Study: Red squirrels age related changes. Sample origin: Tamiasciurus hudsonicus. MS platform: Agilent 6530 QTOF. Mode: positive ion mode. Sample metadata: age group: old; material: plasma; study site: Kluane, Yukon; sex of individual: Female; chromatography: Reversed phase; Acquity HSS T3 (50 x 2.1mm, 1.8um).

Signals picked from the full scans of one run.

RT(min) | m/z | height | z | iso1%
22.63 | 672.422 | 6.4e4 | 1 | 38
22.63 | 700.422 | 2.1e4 | 1 | 44
22.63 | 624.391 | 3.9e4 | 1 | 37
22.63 | 860.531 | 2.5e4 | - | -
22.64 | 508.377 | 1.1e5 | 1 | 29
22.64 | 692.442 | 7.4e4 | 1 | 39
22.64 | 714.430 | 2.2e4 | 1 | 40
22.65 | 606.412 | 3.0e4 | 1 | 34
22.66 | 638.402 | 3.7e5 | 1 | 34
22.66 | 660.392 | 1.0e5 | 1 | 34
22.66 | 730.459 | 2.7e4 | 1 | 40
22.67 | 664.424 | 5.1e4 | 1 | 37
22.68 | 676.445 | 8.9e4 | 1 | 38
22.68 | 608.393 | 4.3e4 | 1 | 34
22.68 | 281.663 | 2.2e4 | 1 | 8
22.68 | 546.354 | 2.3e5 | 1 | 28
22.69 | 524.372 | 2.2e6 | 1 | 31
22.72 | 622.409 | 3.2e5 | 1 | 34
22.73 | 808.570 | 2.8e5 | 1 | 45
22.74 | 830.552 | 1.4e5 | 1 | 44
22.74 | 710.457 | 5.5e4 | 1 | 39
22.74 | 690.442 | 2.5e4 | 1 | 41
22.74 | 732.450 | 2.2e4 | 1 | 44
22.75 | 806.554 | 1.3e5 | 1 | 45
22.75 | 379.282 | 4.1e4 | 1 | 25
22.75 | 746.477 | 2.2e4 | 1 | 45
22.76 | 834.585 | 2.3e5 | 1 | 49
22.76 | 856.567 | 1.2e5 | 1 | 47
22.76 | 550.388 | 8.6e4 | 1 | 30
22.76 | 850.534 | 4.6e4 | 1 | 51
22.76 | 852.544 | 3.7e4 | 1 | 51
22.76 | 844.535 | 3.5e4 | 1 | 51
22.76 | 664.443 | 3.5e4 | 1 | 39
22.76 | 860.549 | 2.3e4 | 1 | 51
22.76 | 698.438 | 2.1e4 | 1 | 43
22.77 | 648.425 | 5.1e4 | 1 | 36
22.77 | 846.561 | 5.0e4 | 1 | 50
22.77 | 688.453 | 5.0e4 | 1 | 39
22.77 | 704.450 | 2.8e4 | 1 | 40
22.77 | 868.542 | 2.8e4 | 1 | 53
22.78 | 550.615 | 6.4e4 | - | -
22.78 | 650.440 | 1.0e5 | 1 | 36
22.78 | 680.451 | 7.0e4 | 1 | 35
22.78 | 702.443 | 3.3e4 | - | -
22.78 | 708.469 | 3.1e4 | 1 | 41
22.78 | 748.477 | 2.4e4 | 1 | 42
22.79 | 890.573 | 3.7e4 | 1 | 49
22.79 | 706.463 | 2.6e4 | 1 | 40
22.80 | 872.567 | 5.0e4 | 1 | 51
22.80 | 288.233 | 2.1e4 | 1 | 22
22.80 | 876.559 | 2.1e4 | 1 | 52
22.82 | 718.463 | 4.3e4 | 1 | 40
22.82 | 674.436 | 4.0e4 | 1 | 38
22.83 | 664.455 | 2.2e5 | 1 | 38
22.83 | 652.420 | 4.8e4 | 1 | 35
22.83 | 694.466 | 1.6e5 | 1 | 37
22.83 | 804.537 | 5.2e4 | 1 | 45
22.83 | 716.450 | 5.1e4 | 1 | 38
22.84 | 538.388 | 3.9e4 | 1 | 36
22.84 | 720.478 | 2.5e4 | 1 | 42
22.84 | 802.523 | 2.5e4 | - | -
22.84 | 892.577 | 2.2e4 | 1 | 45
22.85 | 826.521 | 2.3e4 | 1 | 49
22.86 | 888.562 | 3.7e4 | 1 | 54
22.87 | 822.586 | 1.8e5 | 1 | 47
22.88 | 678.471 | 5.1e5 | 1 | 38
22.88 | 732.480 | 1.3e5 | 1 | 40
22.88 | 844.564 | 9.6e4 | 1 | 49
22.88 | 700.453 | 5.7e4 | 1 | 38
22.88 | 510.392 | 3.9e4 | 1 | 28
22.88 | 904.560 | 2.1e4 | 1 | 52
22.88 | 788.540 | 5.1e4 | 1 | 49
22.88 | 850.541 | 3.2e4 | - | -
22.91 | 876.582 | 3.1e4 | 1 | 48
22.92 | 836.602 | 5.9e5 | 1 | 49
22.93 | 858.584 | 1.8e5 | 1 | 48
22.93 | 820.560 | 2.2e4 | - | -
22.93 | 690.471 | 5.6e4 | 1 | 41
22.93 | 746.497 | 2.4e4 | 1 | 41
22.94 | 828.540 | 1.7e5 | 1 | 48
22.95 | 848.595 | 5.8e4 | 1 | 50
22.95 | 850.552 | 5.1e4 | 1 | 50
22.95 | 874.578 | 4.8e4 | 1 | 49
22.95 | 786.529 | 4.5e4 | 1 | 49
22.96 | 814.558 | 1.3e5 | 1 | 42
22.96 | 870.567 | 3.8e4 | 1 | 55
22.97 | 856.570 | 1.6e5 | 1 | 49
22.97 | 834.578 | 1.6e5 | 1 | 47
22.97 | 806.556 | 1.4e5 | 1 | 47
22.98 | 878.559 | 3.9e4 | 1 | 50
22.98 | 774.530 | 2.7e4 | - | -
22.98 | 812.545 | 3.3e5 | 1 | 49
23.00 | 854.555 | 6.8e4 | 1 | 50
23.00 | 704.486 | 2.9e4 | 1 | 40
23.01 | 860.590 | 4.3e4 | 1 | 46
23.01 | 716.486 | 3.1e4 | 1 | 42
23.02 | 832.569 | 9.4e4 | 1 | 47
23.03 | 862.600 | 2.2e4 | 1 | 41
23.04 | 414.757 | 2.4e4 | 2 | 47
23.05 | 790.561 | 7.9e5 | 1 | 46
23.09 | 788.546 | 1.2e6 | 1 | 49
23.09 | 810.528 | 1.9e5 | 1 | 46
23.10 | 413.749 | 2.5e4 | 2 | 46
23.12 | 816.574 | 2.2e5 | 1 | 45
23.13 | 850.616 | 8.6e4 | 1 | 50
23.14 | 820.579 | 3.2e4 | - | -
23.15 | 872.590 | 3.6e4 | 1 | 50
23.16 | 814.561 | 6.2e5 | 1 | 49
23.16 | 393.298 | 7.3e4 | 1 | 24
23.16 | 371.316 | 4.1e4 | 1 | 24
23.16 | 848.577 | 2.1e4 | - | -
23.17 | 836.548 | 1.3e5 | 1 | 46
23.18 | 804.574 | 3.5e4 | 1 | 47
23.19 | 856.571 | 2.1e5 | 1 | 49
23.19 | 878.555 | 5.0e4 | 1 | 52
23.20 | 858.584 | 1.2e5 | 1 | 41
23.20 | 367.336 | 5.3e4 | 1 | 29
23.20 | 880.567 | 3.4e4 | 1 | 46
23.20 | 385.347 | 2.6e4 | 1 | 29
23.21 | 295.263 | 3.2e4 | 1 | 22
23.22 | 834.586 | 1.7e5 | 1 | 48
23.22 | 802.563 | 9.2e4 | 1 | 46
23.23 | 824.548 | 2.9e4 | 1 | 50
23.24 | 791.562 | 5.3e4 | - | -
23.27 | 774.566 | 4.3e5 | 1 | 44
23.27 | 796.548 | 1.6e5 | 1 | 46
23.27 | 756.554 | 7.5e4 | 1 | 45
23.27 | 406.756 | 2.2e4 | 2 | 47
23.28 | 788.546 | 2.1e5 | 1 | 45
23.30 | 338.343 | 3.4e4 | 1 | 24
23.30 | 428.771 | 2.4e4 | 2 | 50
23.31 | 840.574 | 2.4e5 | 1 | 49
23.32 | 818.591 | 8.2e5 | 1 | 51
23.33 | 401.343 | 2.2e5 | 1 | 28
23.33 | 423.324 | 4.5e4 | 1 | 29
23.33 | 800.579 | 1.3e5 | 1 | 48
23.38 | 816.576 | 1.2e6 | 1 | 51
23.41 | 772.551 | 5.0e5 | 1 | 46
23.43 | 794.533 | 9.0e4 | 1 | 45
23.46 | 842.590 | 8.7e4 | 1 | 49
23.46 | 864.573 | 3.6e4 | 1 | 62
23.48 | 844.600 | 4.5e4 | 1 | 48
23.48 | 866.588 | 2.3e4 | 1 | 49
23.48 | 798.566 | 3.7e5 | 1 | 49
23.48 | 820.553 | 1.2e5 | 1 | 51
23.50 | 297.279 | 2.3e4 | 1 | 20
23.51 | 838.558 | 2.4e5 | 1 | 47
23.51 | 427.763 | 3.6e4 | 2 | 53
23.53 | 774.565 | 2.2e5 | 1 | 45
23.54 | 830.585 | 2.5e4 | 1 | 50
23.55 | 841.575 | 4.6e4 | - | -
23.56 | 819.593 | 1.1e5 | - | -
23.58 | 824.578 | 2.1e5 | 1 | 48
23.58 | 420.771 | 4.4e4 | 2 | 49
23.59 | 802.596 | 5.6e5 | 1 | 47
23.59 | 784.584 | 9.2e4 | 1 | 49
23.62 | 816.576 | 2.7e5 | 1 | 48
23.63 | 838.557 | 1.5e5 | 1 | 50
23.63 | 385.347 | 9.0e4 | 1 | 28
23.64 | 796.547 | 9.2e4 | 1 | 47
23.64 | 425.340 | 5.1e4 | 1 | 28
23.66 | 675.544 | 4.3e4 | 1 | 41
23.66 | 671.496 | 2.3e4 | 1 | 43
23.70 | 832.603 | 2.5e4 | 1 | 57
23.72 | 822.565 | 3.8e5 | 1 | 49
23.72 | 820.576 | 2.4e4 | - | -
23.72 | 506.361 | 2.2e4 | - | -
23.73 | 828.600 | 2.2e4 | - | -
23.76 | 701.561 | 1.0e5 | 1 | 42
23.78 | 800.582 | 9.7e5 | 1 | 51
23.78 | 419.767 | 6.0e4 | 2 | 50
23.81 | 721.586 | 3.1e4 | 1 | 44
23.83 | 776.579 | 8.1e4 | 1 | 45
23.83 | 143.959 | 3.7e4 | - | -
23.84 | 798.562 | 6.2e4 | 1 | 46
23.84 | 84.960 | 2.1e4 | - | -
23.86 | 184.985 | 3.1e4 | 1 | 8
23.87 | 689.560 | 1.9e5 | 1 | 42
23.87 | 711.542 | 5.5e4 | 1 | 42
23.87 | 848.579 | 4.4e4 | 1 | 51
23.88 | 125.986 | 5.0e4 | - | -
23.88 | 168.982 | 2.7e4 | - | -
23.88 | 901.725 | 2.4e4 | 1 | 68
23.89 | 826.595 | 7.4e4 | 1 | 49
23.89 | 469.366 | 5.9e4 | 1 | 31
23.90 | 569.386 | 9.9e5 | 1 | 34
23.90 | 429.373 | 4.9e4 | 1 | 28
23.91 | 564.430 | 1.8e5 | 1 | 32
23.92 | 547.404 | 3.4e5 | 1 | 33
23.93 | 831.575 | 2.2e4 | 2 | 91
23.93 | 553.390 | 1.2e6 | 1 | 36
23.94 | 531.408 | 1.0e6 | 1 | 34
23.94 | 815.582 | 2.8e4 | 2 | 75
23.95 | 730.538 | 6.1e4 | 1 | 45
23.96 | 604.497 | 2.3e4 | 1 | 44
23.97 | 285.181 | 2.8e4 | 2 | 38
23.97 | 576.465 | 2.4e4 | - | -
23.98 | 780.552 | 2.9e4 | 1 | 50
23.99 | 786.597 | 2.1e4 | 1 | 51
24.03 | 802.596 | 2.1e5 | 1 | 48
24.03 | 824.579 | 1.3e5 | 1 | 51
24.03 | 143.959 | 4.0e4 | - | -
24.04 | 828.615 | 2.3e4 | 1 | 49
24.09 | 703.576 | 1.4e6 | 1 | 45
24.10 | 722.545 | 2.6e4 | 2 | 83
24.11 | 725.558 | 2.2e5 | 1 | 42
24.12 | 371.265 | 5.9e4 | 2 | 43
24.17 | 706.543 | 3.7e4 | 1 | 45
24.18 | 806.566 | 7.3e4 | 1 | 48
24.18 | 744.555 | 1.0e5 | 1 | 48
24.18 | 766.536 | 4.1e4 | 1 | 46
24.21 | 756.556 | 1.3e5 | 1 | 45
24.21 | 778.537 | 3.8e4 | 1 | 51
24.22 | 782.572 | 6.9e5 | 1 | 49
24.22 | 804.554 | 2.2e5 | 1 | 47
24.22 | 410.762 | 4.2e4 | 2 | 52
24.24 | 729.592 | 8.6e4 | 1 | 46
24.24 | 751.573 | 2.5e4 | 1 | 50
24.28 | 125.986 | 5.8e4 | - | -
24.28 | 184.985 | 3.4e4 | - | -
24.29 | 732.555 | 1.7e5 | 1 | 45
24.29 | 754.536 | 7.9e4 | 1 | 44
24.32 | 705.591 | 1.9e5 | 1 | 43
24.32 | 727.572 | 6.5e4 | 1 | 43
24.33 | 770.568 | 2.9e4 | 1 | 50
24.33 | 826.591 | 2.5e4 | 1 | 54
24.33 | 805.572 | 2.3e4 | - | -
24.35 | 806.567 | 5.9e4 | 1 | 51
24.35 | 168.982 | 2.9e4 | - | -
24.36 | 84.960 | 2.4e4 | - | -
24.37 | 717.591 | 9.0e4 | 1 | 46
24.37 | 739.572 | 3.5e4 | 1 | 44
24.39 | 808.583 | 3.0e4 | 1 | 49
24.40 | 804.554 | 2.1e5 | 1 | 49
24.40 | 410.762 | 4.4e4 | 2 | 46
24.41 | 782.571 | 7.4e5 | 1 | 49
24.42 | 398.763 | 2.4e4 | 2 | 51
24.49 | 758.571 | 1.7e6 | 1 | 48
24.51 | 777.541 | 2.4e4 | 2 | 99
24.52 | 780.553 | 2.9e5 | 1 | 47
24.52 | 398.762 | 5.4e4 | 2 | 48
24.54 | 125.986 | 3.2e4 | - | -
24.54 | 143.959 | 2.2e4 | - | -
24.54 | 830.568 | 6.1e4 | 1 | 50
24.55 | 808.586 | 2.3e5 | 1 | 49
24.56 | 746.571 | 7.8e4 | 1 | 47
24.61 | 786.594 | 2.0e5 | - | -
24.64 | 411.769 | 4.1e4 | 2 | 53
24.64 | 125.986 | 2.9e4 | - | -
24.68 | 784.586 | 1.5e6 | 1 | 51
24.69 | 731.607 | 5.5e5 | 1 | 46
24.69 | 753.589 | 2.0e5 | 1 | 45
24.69 | 806.567 | 7.2e5 | 1 | 50
24.69 | 780.553 | 5.6e4 | 1 | 51
24.70 | 369.353 | 3.3e5 | 1 | 29
24.70 | 830.568 | 5.7e4 | 1 | 51
24.70 | 669.558 | 4.6e4 | 1 | 51
24.70 | 766.573 | 3.2e4 | 1 | 51
24.70 | 788.564 | 2.3e4 | 1 | 48
24.71 | 671.572 | 2.5e4 | 1 | 46
24.72 | 818.568 | 4.3e4 | 1 | 52
24.72 | 834.596 | 2.3e4 | 1 | 54
24.73 | 756.553 | 3.0e5 | 1 | 45
24.73 | 796.584 | 1.0e5 | 1 | 52
24.74 | 734.570 | 6.7e5 | 1 | 48
24.79 | 772.587 | 4.4e5 | 1 | 46
24.79 | 794.568 | 1.3e5 | 1 | 47
24.79 | 405.770 | 2.5e4 | 2 | 45
24.82 | 810.602 | 1.4e5 | 1 | 49
24.82 | 832.583 | 5.1e4 | 1 | 49
24.82 | 143.959 | 2.8e4 | - | -
24.83 | 125.986 | 4.8e4 | - | -
24.83 | 184.985 | 2.4e4 | 1 | 8
24.84 | 768.590 | 2.4e4 | 1 | 53
24.84 | 757.623 | 3.2e4 | - | -
24.85 | 399.771 | 3.5e4 | 2 | 48
24.87 | 744.591 | 2.3e4 | 1 | 42
24.93 | 760.587 | 1.6e6 | 1 | 49
24.95 | 782.569 | 2.8e5 | 1 | 46
24.95 | 779.557 | 2.5e4 | 2 | 92
24.97 | 399.770 | 5.4e4 | 2 | 46
24.99 | 794.605 | 3.9e4 | 1 | 52
24.99 | 125.986 | 4.8e4 | - | -
24.99 | 143.959 | 2.7e4 | - | -
24.99 | 184.985 | 2.4e4 | 1 | 10
24.99 | 834.599 | 2.2e4 | 1 | 57
25.00 | 168.982 | 2.1e4 | 1 | 18
25.02 | 745.621 | 2.5e4 | 1 | 48
25.03 | 770.606 | 4.8e4 | 1 | 51
25.04 | 808.585 | 2.1e5 | 1 | 50
25.04 | 412.778 | 3.7e4 | 2 | 49
25.09 | 810.603 | 5.4e5 | 1 | 50
25.09 | 832.584 | 6.8e4 | 1 | 53
25.19 | 786.603 | 1.5e6 | 1 | 51
25.22 | 808.585 | 2.7e5 | 1 | 49
25.22 | 805.571 | 2.2e4 | 2 | 98
25.23 | 412.777 | 4.9e4 | 2 | 48
25.24 | 720.591 | 2.1e4 | 1 | 44
25.29 | 774.603 | 2.3e5 | 1 | 48
25.30 | 796.585 | 8.2e4 | 1 | 48
25.36 | 143.959 | 3.7e4 | - | -
25.36 | 184.985 | 3.2e4 | 1 | 7
25.39 | 768.589 | 6.9e4 | 1 | 46
25.40 | 746.607 | 1.7e5 | 1 | 45
25.44 | 812.618 | 3.2e5 | 1 | 51
25.44 | 759.638 | 1.6e5 | 1 | 49
25.44 | 781.619 | 4.4e4 | 1 | 52
25.44 | 425.785 | 2.2e4 | 2 | 55
25.48 | 834.599 | 1.3e5 | 1 | 51
25.52 | 663.455 | 2.6e4 | 1 | 45
25.53 | 685.439 | 4.2e4 | 1 | 46
25.54 | 762.603 | 2.1e5 | 1 | 45
25.54 | 784.584 | 9.3e4 | 1 | 47
25.60 | 800.618 | 9.3e4 | 1 | 50
25.60 | 822.600 | 4.9e4 | 1 | 52
25.61 | 125.986 | 6.9e4 | - | -
25.61 | 794.604 | 2.5e4 | 1 | 53
25.62 | 168.983 | 3.0e4 | - | -
25.62 | 84.960 | 2.8e4 | - | -
25.66 | 796.621 | 3.0e4 | 1 | 50
25.69 | 414.287 | 2.4e4 | - | -
25.70 | 810.600 | 2.6e5 | - | -
25.70 | 807.591 | 2.2e4 | 2 | 100
25.74 | 788.619 | 1.4e6 | 1 | 50
25.74 | 772.622 | 7.5e4 | 1 | 48
25.79 | 413.785 | 4.6e4 | 1 | 18
25.83 | 812.645 | 4.2e4 | 1 | 24
25.94 | 773.650 | 2.8e4 | 1 | 53
25.95 | 615.497 | 4.6e4 | 1 | 41
25.99 | 814.634 | 1.6e5 | 1 | 51
25.99 | 836.615 | 7.5e4 | 1 | 53
26.01 | 715.529 | 2.8e4 | 1 | 50
26.09 | 184.985 | 3.3e4 | - | -
26.09 | 168.982 | 3.2e4 | - | -
26.21 | 641.515 | 3.0e5 | 1 | 42
26.23 | 748.624 | 3.1e4 | 1 | 47
26.28 | 802.635 | 3.2e4 | 1 | 52
26.35 | 143.959 | 3.8e4 | - | -
26.42 | 883.064 | 2.6e4 | - | -
26.48 | 774.897 | 6.7e4 | 1 | 50
26.48 | 796.889 | 3.5e4 | 1 | 53
26.49 | 787.935 | 1.8e5 | 1 | 51
26.49 | 809.926 | 7.9e4 | 1 | 51
26.55 | 143.966 | 3.8e4 | - | -
26.59 | 790.900 | 2.4e4 | 1 | 48
26.63 | 813.962 | 2.4e5 | 1 | 52
26.63 | 835.953 | 1.1e5 | 1 | 52
26.69 | 721.809 | 4.3e4 | 1 | 51
26.75 | 184.986 | 3.1e4 | - | -
26.75 | 927.736 | 2.4e4 | 1 | 62
26.79 | 617.514 | 1.0e5 | 1 | 38
26.82 | 816.651 | 4.4e4 | 1 | 53
26.83 | 168.983 | 3.1e4 | - | -
26.84 | 947.699 | 2.7e4 | 1 | 63
26.88 | 143.959 | 3.6e4 | - | -
26.90 | 721.577 | 6.3e4 | 1 | 52
27.02 | 953.744 | 2.5e4 | 1 | 62
27.06 | 877.735 | 4.0e4 | 1 | 59
27.10 | 643.531 | 2.8e5 | 1 | 43
27.11 | 603.537 | 3.1e4 | 1 | 43
27.12 | 721.576 | 4.1e4 | 1 | 47
27.17 | 801.684 | 8.6e4 | 1 | 51
27.30 | 881.759 | 6.3e4 | 1 | 60
27.45 | 842.665 | 2.1e4 | 1 | 61
27.60 | 644.597 | 2.8e4 | 1 | 44
27.60 | 622.616 | 2.7e4 | 1 | 43
27.89 | 898.787 | 3.1e4 | - | -
27.97 | 815.703 | 1.3e5 | 1 | 52
27.97 | 837.684 | 3.1e4 | 1 | 54
28.04 | 955.761 | 2.1e4 | 1 | 63
28.10 | 903.745 | 2.2e5 | 1 | 63
28.45 | 645.545 | 3.3e4 | 1 | 41
28.60 | 84.960 | 3.6e4 | - | -
28.67 | 906.761 | 6.3e4 | 1 | 50
28.70 | 143.965 | 3.1e4 | - | -
28.72 | 735.789 | 4.8e4 | 1 | 49
28.75 | 907.765 | 3.1e4 | - | -
28.87 | 168.994 | 2.7e4 | 1 | 19
29.05 | 908.019 | 4.1e4 | - | -
29.18 | 735.784 | 3.7e4 | 1 | 50
29.25 | 906.015 | 1.6e5 | 1 | 61
29.26 | 84.953 | 3.7e4 | - | -
29.48 | 703.566 | 1.1e5 | 1 | 48
29.59 | 650.647 | 3.4e4 | - | -
29.61 | 672.617 | 6.3e4 | 1 | 42
